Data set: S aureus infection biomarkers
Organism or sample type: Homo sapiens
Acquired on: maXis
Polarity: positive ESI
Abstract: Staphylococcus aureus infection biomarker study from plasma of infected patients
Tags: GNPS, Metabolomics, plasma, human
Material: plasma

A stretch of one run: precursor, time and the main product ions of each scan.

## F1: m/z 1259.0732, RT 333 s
120.079  9, 129.099  10, 130.048  5, 136.077  17, 141.103  4, 147.073  8, 169.097  11, 170.099  4, 201.128  4, 216.096  7, 219.151  4, 231.097  5, 248.123  34, 249.124  5, 269.124  5, 270.141  21, 271.151  4, 288.158  6, 297.156  4, 319.159  6, 375.197  5, 398.153  4, 398.202  16, 399.196  5, 401.208  4, 416.213  100, 417.215  18, 440.218  8, 441.223  5, 544.270  7, 556.268  5, 684.344  4, 702.339  11, 815.450  5, 1243.957  4, 1259.061  5

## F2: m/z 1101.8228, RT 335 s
120.079  34, 129.101  11, 130.049  10, 136.075  37, 141.100  8, 147.076  20, 169.096  10, 201.123  10, 215.135  6, 216.098  10, 219.152  6, 223.107  6, 229.117  10, 230.117  10, 234.123  8, 248.124  45, 251.105  7, 252.132  6, 270.144  14, 311.163  5, 398.202  26, 399.201  6, 416.213  100, 417.215  19, 422.202  10, 440.212  19, 441.218  6, 455.239  5, 526.244  7, 544.276  6, 643.796  6, 684.330  5, 702.340  12, 703.354  6, 815.430  6, 944.469  8

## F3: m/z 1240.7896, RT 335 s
119.077  8, 120.081  20, 129.100  25, 136.076  39, 141.102  12, 169.096  26, 173.092  9, 191.101  11, 216.098  9, 229.117  8, 248.119  12, 254.149  12, 269.123  11, 270.145  28, 283.126  7, 288.154  100, 289.158  11, 290.162  9, 366.180  6, 377.187  6, 398.178  8, 398.206  18, 400.207  7, 416.211  37, 417.209  7, 422.206  7, 440.218  34, 441.216  12, 494.248  7, 512.267  6, 529.257  7, 539.257  6, 556.274  10, 574.297  6, 644.298  7, 816.410  8

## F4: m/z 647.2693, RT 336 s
148.075  2, 172.069  2, 189.105  3, 190.085  7, 205.098  5, 207.112  5, 212.089  3, 227.118  2, 255.112  7, 270.090  3, 286.133  3, 287.129  2, 299.136  100, 300.091  2, 300.142  23, 301.121  5, 326.124  5, 327.130  10, 331.127  5, 337.147  2, 349.142  2, 383.161  2, 413.165  4, 441.163  11, 442.156  2, 443.183  6, 647.269  8

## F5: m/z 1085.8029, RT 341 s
120.078  49, 129.100  16, 136.074  53, 147.077  10, 169.096  17, 170.100  9, 173.087  12, 191.105  11, 201.124  13, 216.096  16, 229.120  11, 230.113  9, 248.121  24, 262.124  10, 270.144  35, 271.150  11, 283.138  10, 287.134  15, 288.154  100, 289.155  20, 311.169  15, 330.185  11, 377.183  10, 379.160  9, 380.158  9, 398.201  20, 416.214  41, 417.216  13, 422.198  15, 440.209  26, 455.223  9, 511.253  11, 538.272  9, 556.279  12, 594.751  10, 687.368  10

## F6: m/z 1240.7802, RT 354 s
120.080  21, 129.102  22, 136.074  31, 141.101  10, 147.075  11, 169.075  13, 169.097  17, 170.103  11, 219.147  7, 230.117  11, 248.123  20, 270.143  20, 272.157  8, 276.136  8, 288.156  100, 289.159  13, 311.134  8, 365.153  7, 376.183  10, 377.186  8, 382.214  7, 383.194  9, 398.199  14, 399.184  9, 400.213  6, 416.211  52, 417.211  18, 422.202  7, 439.198  6, 440.217  18, 441.215  10, 455.229  7, 537.249  8, 595.254  7, 687.360  7, 1238.205  7

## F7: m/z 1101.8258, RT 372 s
104.107  7, 120.079  47, 129.103  23, 130.048  8, 136.074  32, 147.076  42, 169.099  16, 173.128  8, 201.124  10, 212.105  9, 216.098  15, 230.112  14, 234.121  8, 248.124  53, 249.126  8, 262.118  10, 270.142  24, 276.136  8, 283.139  9, 301.151  7, 376.189  8, 379.162  10, 398.201  22, 399.205  8, 416.212  100, 417.217  28, 422.206  9, 440.213  23, 441.212  10, 538.256  7, 580.262  8, 628.330  8, 643.785  8, 684.335  8, 702.341  9, 815.421  7

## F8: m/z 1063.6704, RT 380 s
104.106  20, 184.072  43, 185.075  2, 502.329  5, 520.339  100, 521.342  26, 522.345  4, 526.328  5, 542.321  4, 544.339  94, 545.342  26, 546.344  5, 1063.671  25

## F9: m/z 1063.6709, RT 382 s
104.106  33, 184.073  61, 185.077  4, 258.111  2, 483.249  13, 484.251  4, 502.330  6, 520.338  100, 521.341  28, 522.345  5, 526.328  5, 542.320  26, 543.324  9, 544.338  94, 545.342  25, 546.345  4, 1063.672  12

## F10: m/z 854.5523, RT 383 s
86.096  3, 104.106  45, 105.107  3, 146.980  8, 184.069  3, 337.273  4, 483.247  98, 484.251  29, 507.248  3, 542.321  100, 543.324  25, 544.329  7

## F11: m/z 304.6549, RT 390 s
86.097  3, 91.055  7, 104.104  18, 105.070  4, 112.993  9, 118.919  6, 119.085  3, 124.997  21, 131.000  4, 136.931  6, 149.013  10, 154.938  6, 162.944  6, 163.020  3, 167.020  9, 172.952  4, 180.952  7, 181.029  3, 184.043  5, 184.072  100, 185.081  5, 190.963  33, 192.959  4, 198.967  13, 205.948  3, 210.967  12, 216.978  26, 226.011  3, 228.977  18, 231.083  3, 240.098  4, 246.985  8, 251.092  4, 257.104  3, 258.045  6, 269.117  3

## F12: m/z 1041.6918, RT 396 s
104.107  31, 184.073  50, 185.073  3, 258.112  2, 459.245  4, 478.331  6, 496.340  100, 497.343  23, 498.343  4, 518.322  9, 519.322  3, 528.346  6, 544.337  4, 545.344  2, 546.356  89, 547.358  25, 548.363  5, 1041.693  11

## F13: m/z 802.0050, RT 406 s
104.106  15, 133.082  3, 146.983  5, 184.072  100, 185.076  14, 194.119  3, 443.248  6, 445.266  6, 459.237  3, 485.273  5, 502.332  4, 504.343  14, 505.344  5, 545.333  4

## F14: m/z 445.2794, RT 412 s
109.098  3, 115.039  5, 121.062  5, 123.080  6, 125.023  12, 126.022  4, 127.039  3, 141.055  8, 147.048  4, 149.059  45, 150.062  5, 151.041  22, 151.075  32, 155.067  6, 161.059  3, 163.004  4, 165.054  8, 167.069  28, 169.048  13, 169.082  4, 177.015  4, 179.032  88, 180.037  18, 181.035  5, 190.965  3, 193.050  28, 195.065  52, 197.072  4, 211.058  8, 213.080  7, 221.044  100, 222.047  25, 223.061  32, 239.052  11, 240.071  3, 241.070  9

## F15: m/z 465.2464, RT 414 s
109.101  4, 110.064  4, 123.121  4, 140.066  6, 167.043  4, 167.068  7, 169.040  4, 169.080  5, 184.066  10, 195.061  5, 223.059  6, 241.072  6, 267.120  4, 292.299  5, 310.305  7, 391.182  5, 409.183  6, 411.198  5, 465.242  100

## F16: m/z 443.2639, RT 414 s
123.044  3, 123.078  4, 137.057  4, 141.056  2, 149.060  6, 150.065  2, 151.036  14, 151.074  15, 152.045  3, 163.019  2, 165.023  2, 167.069  15, 169.051  6, 171.110  3, 175.148  3, 178.996  6, 179.034  100, 180.040  9, 181.044  3, 193.051  9, 194.047  3, 195.064  27, 196.064  4, 197.047  4, 197.080  3, 211.058  12, 213.075  3, 221.045  97, 222.049  16, 223.057  10, 239.055  5, 241.076  3, 369.202  4

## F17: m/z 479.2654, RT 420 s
86.102  9, 181.049  4, 184.051  5, 184.071  15, 199.009  3, 241.163  3, 310.311  6, 341.304  24, 405.206  4, 423.202  10, 477.285  4, 479.262  100

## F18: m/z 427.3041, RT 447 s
111.081  3, 125.002  10, 151.143  3, 163.013  3, 165.091  4, 184.074  13, 216.978  3, 237.194  3, 245.225  3, 255.001  3, 266.206  3, 343.192  7, 361.211  4, 365.229  3, 396.750  3, 419.256  4, 427.307  100

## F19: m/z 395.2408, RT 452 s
147.117  2, 169.060  2, 179.000  2, 184.072  13, 188.997  2, 231.219  3, 262.252  3, 267.159  4, 303.186  11, 304.184  3, 311.269  2, 317.175  3, 334.151  2, 335.200  2, 339.161  3, 339.191  5, 357.273  3, 393.226  9, 395.242  100

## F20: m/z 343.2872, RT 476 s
82.065  4, 96.083  5, 104.104  4, 125.000  17, 164.038  3, 165.117  3, 183.974  3, 184.021  3, 184.074  100, 185.078  10, 186.078  3, 264.268  52, 265.270  18, 266.276  4

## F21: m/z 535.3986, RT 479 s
89.061  3, 101.060  3, 121.095  2, 184.076  4, 205.014  3, 219.137  9, 282.287  2, 339.251  100, 340.253  20, 363.167  2, 483.384  2, 501.415  2, 535.398  20

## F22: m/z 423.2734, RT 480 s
104.110  3, 174.995  3, 184.075  15, 185.010  6, 185.077  5, 187.117  3, 191.179  4, 284.959  3, 294.114  3, 339.222  5, 343.202  6, 361.204  3, 367.209  3, 421.265  6, 423.275  100

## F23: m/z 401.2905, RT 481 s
86.096  6, 95.085  4, 104.109  3, 109.101  4, 115.965  3, 123.078  24, 124.082  3, 125.001  11, 125.092  3, 133.976  3, 140.986  4, 141.091  7, 151.076  22, 152.076  5, 166.996  4, 167.065  5, 169.087  46, 169.977  3, 170.092  3, 184.074  100, 185.076  9, 187.099  4, 190.015  3, 196.045  3, 197.081  35, 201.028  3, 208.032  4, 209.082  3, 210.038  4, 216.981  3, 250.251  5, 256.004  7, 258.006  5, 264.266  12, 273.009  5, 274.004  5

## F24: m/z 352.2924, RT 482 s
86.098  5, 124.999  15, 184.074  100, 185.078  6, 256.262  2, 264.269  53, 265.272  8

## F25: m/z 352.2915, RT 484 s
86.098  5, 98.984  3, 125.000  16, 184.074  100, 185.076  5, 256.262  3, 264.269  57, 265.272  9

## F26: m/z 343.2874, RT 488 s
86.096  6, 98.984  3, 125.000  20, 184.073  100, 185.076  8, 236.235  3, 256.266  4, 264.269  42, 265.271  7

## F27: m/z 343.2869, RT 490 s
98.982  2, 104.107  3, 124.999  14, 184.074  100, 185.074  6, 256.267  4, 264.270  43, 265.272  7

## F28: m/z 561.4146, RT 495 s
105.066  2, 161.113  2, 168.058  1, 184.075  1, 264.273  2, 281.174  6, 283.193  1, 309.114  1, 337.230  2, 338.244  1, 339.253  5, 345.278  1, 543.410  4, 544.398  2, 558.389  2, 559.136  6, 559.404  8, 561.415  100

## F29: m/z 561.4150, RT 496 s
147.089  3, 167.070  8, 169.049  4, 184.073  10, 195.065  9, 197.078  10, 207.068  4, 213.076  8, 223.055  6, 241.070  10, 251.129  14, 256.264  4, 281.169  5, 282.186  4, 289.185  4, 297.134  5, 337.231  3, 339.250  17, 340.259  6, 525.307  4, 543.409  3, 559.393  8, 561.417  100

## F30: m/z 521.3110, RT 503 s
104.107  3, 105.070  2, 113.059  2, 119.086  2, 149.057  3, 151.075  13, 163.153  3, 167.068  7, 169.051  8, 179.072  2, 184.074  58, 185.080  4, 187.152  3, 195.064  20, 196.066  4, 213.076  9, 223.059  14, 223.133  2, 224.066  2, 241.072  15, 242.065  2, 251.128  2, 271.175  2, 273.017  3, 297.133  2, 391.168  3, 393.197  2, 409.184  3, 465.246  25, 466.252  6, 467.263  12, 468.263  4, 469.408  2, 503.414  2, 519.396  3, 521.313  100

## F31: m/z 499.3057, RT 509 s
107.080  3, 123.116  4, 156.075  5, 165.094  4, 179.028  4, 184.072  12, 193.164  4, 195.061  11, 196.071  3, 213.075  4, 216.149  3, 221.046  8, 251.130  5, 255.247  4, 256.108  4, 262.260  4, 341.307  4, 342.304  4, 395.176  3, 441.224  4, 443.233  4, 497.284  28, 499.303  100

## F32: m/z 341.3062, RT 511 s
124.999  21, 133.100  5, 159.017  5, 166.057  5, 173.131  5, 184.073  100, 262.254  13, 264.268  32, 266.026  6

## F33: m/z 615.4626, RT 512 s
82.076  2, 101.060  1, 125.096  2, 143.105  2, 184.074  7, 199.153  2, 223.095  1, 233.050  2, 251.054  1, 252.195  2, 264.267  3, 279.055  2, 280.059  2, 281.071  2, 333.200  2, 337.231  4, 434.210  1, 506.364  2, 597.464  2, 599.474  2, 613.443  6, 615.463  100

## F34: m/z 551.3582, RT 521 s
151.147  2, 165.091  4, 205.123  1, 280.174  2, 309.105  1, 313.119  1, 336.239  1, 421.231  1, 437.216  2, 493.276  2, 495.246  2, 495.297  9, 496.302  5, 549.342  22, 549.411  1, 551.358  100

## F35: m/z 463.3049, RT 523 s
107.088  2, 137.129  3, 163.111  3, 299.063  6, 351.179  23, 352.180  7, 407.240  3, 463.304  100

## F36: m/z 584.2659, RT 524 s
227.117  4, 269.105  2, 271.112  2, 271.148  2, 286.132  24, 287.134  4, 299.139  100, 300.143  19, 301.146  3, 584.267  4

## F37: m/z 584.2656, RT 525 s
211.088  2, 227.118  4, 269.107  2, 271.109  2, 271.143  2, 286.131  18, 287.135  5, 299.140  100, 300.143  18, 584.267  2

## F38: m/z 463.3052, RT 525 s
107.091  7, 163.113  7, 171.051  6, 184.078  6, 351.171  19, 353.175  8, 407.232  5, 463.306  100

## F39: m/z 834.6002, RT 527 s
146.981  3, 184.073  100, 185.076  5, 224.238  4, 236.238  41, 237.241  7, 252.269  3, 254.248  6, 264.269  16, 265.269  4, 282.278  2, 474.465  6, 475.474  2, 492.480  19, 493.477  7

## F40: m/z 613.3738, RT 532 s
109.104  9, 126.057  6, 138.055  46, 144.068  7, 159.117  3, 168.066  11, 169.073  5, 171.097  4, 178.060  3, 186.080  11, 204.086  9, 223.066  6, 252.266  13, 263.241  3, 264.271  88, 265.278  18, 266.276  3, 279.216  5, 282.278  10, 283.289  7, 286.021  4, 317.197  3, 319.230  4, 335.229  9, 337.238  14, 339.260  7, 355.075  8, 435.357  3, 502.496  8, 520.511  10, 521.516  5, 557.314  6, 610.402  3, 611.348  3, 611.419  6, 613.377  100
